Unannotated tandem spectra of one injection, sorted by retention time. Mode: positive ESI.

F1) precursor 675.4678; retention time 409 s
346.219=12,346.721=5,349.228=100,350.231=21

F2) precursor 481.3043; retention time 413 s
145.097=2,280.295=9,308.291=2,309.288=2,324.280=3,326.299=23
361.269=6,419.270=5,421.285=46,422.284=11,423.292=2,479.292=7
481.304=100

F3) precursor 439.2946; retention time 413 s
87.042=4,98.974=4,114.051=25,121.098=4,142.047=22,147.113=3
160.056=12,185.127=3,319.189=4,337.191=5,337.264=9,355.210=4
361.266=6,379.279=6,436.263=12,437.184=5,437.278=17,437.326=5
439.295=100

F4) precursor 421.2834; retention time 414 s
121.098=6,128.069=8,146.079=13,266.286=6,320.288=9,321.295=5
358.265=7,359.255=8,360.286=6,361.263=5,362.296=5,404.305=6
418.254=12,419.266=45,419.313=10,421.285=100

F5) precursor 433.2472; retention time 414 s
125.018=1,129.067=1,131.083=1,133.095=1,195.057=1,257.220=1
331.218=9,332.222=2,333.235=2,337.199=2,347.181=1,349.195=1
355.217=5,356.215=1,357.237=1,373.228=5,375.244=3,415.239=1
431.232=2,433.248=100

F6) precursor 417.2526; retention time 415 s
87.042=1,93.066=1,95.083=1,105.069=2,116.982=1,119.082=1
121.098=3,133.099=1,145.097=1,147.041=1,147.110=1,159.115=1
285.255=1,315.220=2,332.288=2,357.232=21,358.238=5,359.246=3
360.281=13,361.284=1,393.340=1,417.252=100

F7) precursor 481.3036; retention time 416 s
126.086=2,142.082=7,326.300=3,358.302=7,360.319=4,419.266=5
420.271=2,421.284=39,422.287=12,423.286=2,461.362=5,462.370=2
479.289=10,481.303=100

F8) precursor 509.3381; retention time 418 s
95.083=9,98.973=10,116.983=9,171.100=8,177.002=8,180.105=8
183.099=8,192.104=43,201.109=48,210.114=7,305.173=10,307.150=29
323.181=13,325.160=30,346.219=100,346.720=45,347.181=10,347.221=13
365.190=26,366.195=7,425.211=28,426.213=8

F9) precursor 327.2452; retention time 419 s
67.054=17,79.053=30,81.068=60,83.084=5,91.052=22,93.068=53
95.047=6,95.083=100,96.087=7,97.062=5,105.042=11,105.067=15
107.083=43,109.098=42,119.082=11,121.098=34,123.114=9,133.097=12
135.113=32,147.113=8,149.128=14,249.214=7

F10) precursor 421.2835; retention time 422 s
86.058=2,98.973=1,100.037=1,104.068=5,146.077=14,147.057=1
341.235=1,359.224=1,361.196=1,361.262=1,377.227=1,379.208=1
403.270=1,418.259=1,419.265=14,419.315=2,421.284=100

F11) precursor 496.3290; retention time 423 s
104.104=21,124.997=6,184.069=100,185.073=8,313.265=5,478.317=6
496.329=17

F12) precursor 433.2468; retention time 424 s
125.019=19,140.039=14,160.093=5,182.050=17,195.058=11,208.064=20
209.075=6,221.073=100,222.080=16,231.129=7,243.130=5,263.121=7
295.144=5,304.158=40,305.129=9,331.218=17,345.159=49,346.163=12
355.218=9,373.227=10,431.233=6,433.247=93

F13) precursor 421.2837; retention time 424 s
146.075=9,359.250=7,418.257=6,419.268=100,421.283=77

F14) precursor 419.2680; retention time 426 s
105.070=1,113.057=2,125.018=3,131.079=1,145.092=1,146.078=1
149.130=1,265.106=2,283.115=1,307.115=2,315.223=3,317.166=1
317.239=3,339.224=1,359.246=6,404.274=2,416.241=3,417.252=28
419.268=100

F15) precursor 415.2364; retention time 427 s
81.069=1,93.068=1,109.098=2,113.055=1,119.084=2,121.100=1
131.083=1,133.097=2,145.095=2,159.113=1,161.128=2,236.229=1
301.242=2,313.207=32,314.209=5,315.219=2,337.204=4,355.217=4
359.249=3,415.237=100

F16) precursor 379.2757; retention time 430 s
81.068=50,91.052=36,93.068=59,95.083=100,105.068=40,107.082=47
109.098=70,113.057=28,119.082=42,121.098=65,123.114=31,131.082=59
133.098=81,135.114=78,145.097=43,147.114=46,149.130=37,159.113=37
161.129=45,163.144=24,173.127=27,301.247=70

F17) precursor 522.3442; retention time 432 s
104.105=20,124.996=6,184.068=100,185.071=5,258.102=4,504.333=5
522.344=22

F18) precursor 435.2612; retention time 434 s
112.071=6,114.089=21,125.016=5,135.113=7,158.078=16,160.092=38
182.050=20,195.057=49,221.073=6,251.121=10,306.174=17,311.251=29
312.256=6,345.163=8,347.176=13,349.191=29,361.190=100,362.194=27
374.334=7,375.244=5,433.249=8,435.260=12

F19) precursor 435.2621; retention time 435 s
125.018=7,182.050=19,195.058=49,196.062=6,209.073=8,221.074=9
251.119=5,287.156=10,306.173=11,311.251=4,319.181=4,347.175=100
348.179=19,375.242=13,415.235=4,433.246=10,435.263=11

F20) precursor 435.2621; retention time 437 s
122.031=7,123.038=6,125.017=12,139.033=5,140.041=5,165.048=9
182.050=49,183.054=4,195.057=100,196.062=13,209.074=12,237.104=4
251.119=17,252.126=5,265.135=5,306.172=33,307.145=11,307.173=6
347.174=68,348.177=13,375.241=7,435.259=8

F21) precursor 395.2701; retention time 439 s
81.032=35,95.047=20,105.067=27,107.083=23,109.097=25,119.082=39
121.061=27,121.097=34,131.083=37,133.097=30,135.076=23,135.112=20
145.097=30,147.112=36,153.123=27,157.097=27,175.108=22,193.117=47
195.133=62,203.139=23,317.239=100,318.242=28

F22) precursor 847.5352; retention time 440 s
182.050=22,195.057=7,266.142=22,295.144=15,307.144=8,347.175=55
348.178=11,417.251=24,418.258=17,435.262=100,436.265=27,437.269=4

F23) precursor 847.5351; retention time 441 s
182.049=16,195.057=6,266.142=14,295.144=9,307.144=100,308.147=16
312.186=7,322.228=8,347.174=13,373.241=10,373.742=4,417.252=16
418.256=8,435.261=94,436.264=26,437.272=5

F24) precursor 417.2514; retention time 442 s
95.085=1,109.101=1,114.062=2,135.111=1,315.221=14,316.223=1
317.229=1,336.260=1,339.222=5,340.224=1,354.267=2,355.276=1
357.232=7,358.237=2,359.246=1,415.240=1,417.251=100

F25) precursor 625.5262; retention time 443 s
95.083=6,121.098=5,135.113=6,259.235=9,277.245=7,295.255=25
296.260=5,477.979=7,539.994=15,558.003=4,622.013=100,623.016=33
624.019=5

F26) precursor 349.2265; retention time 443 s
81.067=3,93.068=3,95.083=4,98.971=6,105.066=3,107.083=3
109.099=5,116.982=7,120.976=3,121.097=3,130.997=4,140.018=4
158.993=11,161.094=3,173.007=7,177.004=7,191.017=9,195.011=4
208.200=26,248.231=4,347.177=6,349.227=100

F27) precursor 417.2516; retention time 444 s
93.068=1,95.083=1,105.066=1,121.094=1,125.019=1,135.115=1
149.127=1,315.221=9,316.224=1,337.268=1,339.219=4,340.222=1
354.269=2,355.271=2,357.230=19,358.236=4,415.232=2,415.295=1
417.251=100

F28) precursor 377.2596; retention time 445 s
81.032=12,131.082=14,133.097=15,135.040=53,163.033=18,177.050=100
178.052=10,187.106=23,191.065=15,203.101=11,205.044=95,205.117=46
206.048=10,219.060=14,219.094=9,231.096=11,233.112=10,237.070=11
259.164=12,299.230=15,301.173=22,317.239=18

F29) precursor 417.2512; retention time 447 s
95.084=1,109.099=1,121.097=1,135.113=1,315.222=12,316.227=2
317.236=1,339.221=3,340.224=1,357.231=5,358.235=1,359.246=1
417.251=100

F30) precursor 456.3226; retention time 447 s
136.058=80,137.059=6,456.322=100

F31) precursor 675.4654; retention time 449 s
349.227=100,350.229=20,351.240=11

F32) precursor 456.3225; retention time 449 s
136.057=77,137.058=9,456.322=100

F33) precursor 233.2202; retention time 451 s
67.054=7,79.052=39,81.068=63,91.052=26,93.068=75,95.046=12
95.084=59,105.042=12,105.066=6,107.082=50,109.099=27,121.098=100
122.101=15,123.113=7,135.113=47,136.119=5,137.129=6,149.128=22
151.142=6,163.144=10,177.157=6,233.219=20

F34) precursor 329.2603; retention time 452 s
67.053=10,79.053=14,81.068=49,83.083=11,91.052=4,93.068=20
95.083=100,96.086=5,97.097=7,105.041=5,107.082=16,109.098=52
110.101=5,121.098=37,123.112=10,135.112=28,137.129=7,149.128=10
233.219=9,251.232=7

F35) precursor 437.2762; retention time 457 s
98.974=3,114.088=5,125.017=5,136.056=10,137.056=3,160.093=7
165.046=6,182.049=20,195.058=29,196.064=5,223.050=3,295.143=6
307.142=7,321.160=8,333.229=3,375.236=5,377.257=27,378.261=7
379.273=8,394.312=4,435.261=37,437.276=100

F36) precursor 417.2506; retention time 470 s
81.068=7,93.067=9,95.081=16,100.073=5,107.083=13,109.098=11
121.097=10,123.113=6,133.098=5,135.110=15,142.080=6,149.130=8
155.008=8,163.143=6,261.249=7,276.260=10,316.297=13,317.236=20
333.202=6,359.247=9,415.230=10,417.250=100

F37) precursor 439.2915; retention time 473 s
98.983=6,109.099=5,121.099=4,127.011=7,135.112=4,136.060=4
155.005=19,183.034=11,313.265=33,314.267=9,377.258=26,378.262=3
379.271=35,380.279=5,436.294=4,437.276=32,439.294=100

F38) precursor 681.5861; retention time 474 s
95.083=18,107.082=9,109.098=20,121.098=28,123.113=14,133.097=11
135.113=31,137.128=10,147.112=12,149.128=17,151.144=8,161.128=13
163.143=8,175.143=12,191.174=11,205.190=13,287.266=51,288.269=12
305.276=38,306.279=9,323.286=100,324.289=23

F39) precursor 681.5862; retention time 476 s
81.068=9,95.083=22,107.082=11,109.098=21,121.097=33,123.113=17
133.097=14,135.113=36,137.128=13,147.112=14,149.128=18,151.144=9
161.127=14,163.143=8,175.143=13,191.174=13,205.189=12,287.266=52
288.268=12,305.276=38,323.286=100,324.289=22

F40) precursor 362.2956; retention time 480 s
84.042=1,95.082=1,98.058=1,110.057=6,124.072=3,126.087=2
128.067=4,136.072=4,138.087=10,142.082=6,152.102=3,154.082=10
155.084=1,164.102=1,316.291=1,318.268=1,334.301=3,342.272=1
344.285=27,345.288=5,360.280=2,362.295=100

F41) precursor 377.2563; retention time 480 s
122.056=5,138.087=7,154.081=7,342.268=12,344.285=20,360.280=15
362.296=100,363.298=12,377.255=11

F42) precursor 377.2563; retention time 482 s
81.067=3,93.067=3,95.082=3,98.972=3,109.098=2,116.981=2
128.066=2,133.099=2,135.112=3,138.086=3,154.081=3,344.285=12
360.277=2,362.297=51,363.298=5,377.256=100

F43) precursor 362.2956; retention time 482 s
81.068=2,84.042=2,95.081=3,98.058=3,109.097=2,110.056=8
110.093=2,116.983=1,124.071=5,126.089=1,128.068=5,136.072=3
138.086=11,142.081=6,152.103=2,154.081=11,316.290=3,318.273=1
334.302=3,344.285=30,345.289=5,362.295=100

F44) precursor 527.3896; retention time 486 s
98.973=7,116.984=4,177.117=5,189.118=27,198.122=100,199.122=4
207.126=13,358.253=57,358.754=30,359.254=9,377.227=13

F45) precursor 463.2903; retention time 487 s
127.010=2,155.006=2,183.035=3,339.278=7,340.285=2,403.271=36
404.274=10,405.279=2,461.270=2,463.290=100

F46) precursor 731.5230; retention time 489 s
375.240=43,376.243=10,377.255=100,378.259=23,379.265=4,403.270=6

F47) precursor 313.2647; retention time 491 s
67.053=12,69.069=5,81.068=44,83.083=15,93.067=6,95.083=100
96.086=6,97.099=13,109.098=50,110.100=5,123.113=13,137.127=6
253.246=5

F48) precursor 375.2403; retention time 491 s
81.070=2,93.068=3,95.045=2,95.083=4,98.974=3,107.081=3
109.097=3,116.983=3,133.097=4,135.114=2,195.113=3,375.240=100

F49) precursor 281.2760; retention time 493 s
67.054=14,69.068=7,79.052=8,81.068=52,83.084=16,93.068=8
95.083=100,96.086=10,97.098=13,109.098=51,111.114=5,123.113=11
137.128=10,281.275=9

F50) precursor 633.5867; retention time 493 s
81.068=25,83.083=18,95.083=72,97.098=41,109.098=80,110.101=7
111.113=42,123.113=62,125.128=21,137.128=45,139.144=7,151.143=24
165.159=11,179.174=8,193.189=8,207.205=10,263.266=77,264.269=16
281.276=89,282.279=20,299.286=100,300.290=21

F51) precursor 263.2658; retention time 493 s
67.054=11,79.053=10,81.068=54,83.082=5,93.067=8,95.083=100
96.087=7,97.098=5,109.098=52,123.113=15,137.128=5,263.268=5

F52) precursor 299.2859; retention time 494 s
67.053=11,81.068=43,83.083=14,93.068=5,95.083=100,96.086=6
97.098=14,109.097=50,111.113=5,123.113=15,137.128=4

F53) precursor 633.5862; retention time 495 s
81.068=33,83.083=21,95.083=96,96.086=9,97.098=50,109.098=91
110.101=9,111.113=51,123.113=66,125.128=27,137.128=53,151.143=26
165.159=12,179.174=9,193.190=8,207.205=10,263.266=76,264.269=15
281.276=90,282.279=17,299.286=100,300.289=20

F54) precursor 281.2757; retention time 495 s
67.054=11,79.053=5,81.068=46,83.083=14,93.068=9,95.083=100
97.100=9,105.069=4,109.098=41,123.112=14,137.128=6,281.276=6

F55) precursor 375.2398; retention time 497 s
81.066=6,93.065=5,95.083=8,96.085=5,98.972=9,105.066=5
107.082=6,109.097=13,110.099=6,113.054=11,116.065=6,116.983=6
119.084=4,121.098=6,125.019=6,131.081=5,133.097=6,135.115=8
147.113=5,257.217=13,293.238=13,375.240=100

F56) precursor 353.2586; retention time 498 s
81.068=5,95.046=47,95.083=10,109.097=5,113.056=100,114.060=6
275.228=26,276.232=4,293.238=29,294.243=4

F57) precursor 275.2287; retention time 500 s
67.053=11,79.051=10,81.031=7,81.068=8,95.046=100,95.083=10
96.048=6,105.066=5,107.047=5,109.096=5,275.226=4

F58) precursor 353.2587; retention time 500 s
81.031=5,81.068=8,93.068=4,95.046=47,95.082=11,107.046=6
107.082=4,109.098=5,113.056=100,114.059=6,275.229=17,293.239=20

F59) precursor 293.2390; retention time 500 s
67.051=6,81.068=12,93.068=6,95.046=38,95.084=16,109.098=14
113.056=100,119.076=4,133.097=5

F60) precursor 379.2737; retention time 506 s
81.068=7,91.052=6,93.067=9,95.047=45,95.083=9,105.067=7
107.046=7,107.082=8,109.098=6,113.056=100,114.059=6,119.082=8
121.097=13,131.081=11,133.097=10,135.113=14,139.070=6,145.097=10
147.112=8,159.112=7,219.204=8,301.244=9

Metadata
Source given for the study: food metagenome
Acquired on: maXis
Material: food and beverage
Extract: ethanol
Method: C18 RP-UHPLC, Bruker maXis Impact Q-TOF, positive mode LC-MS/MS
Study: Global Foodomics dataset 3500
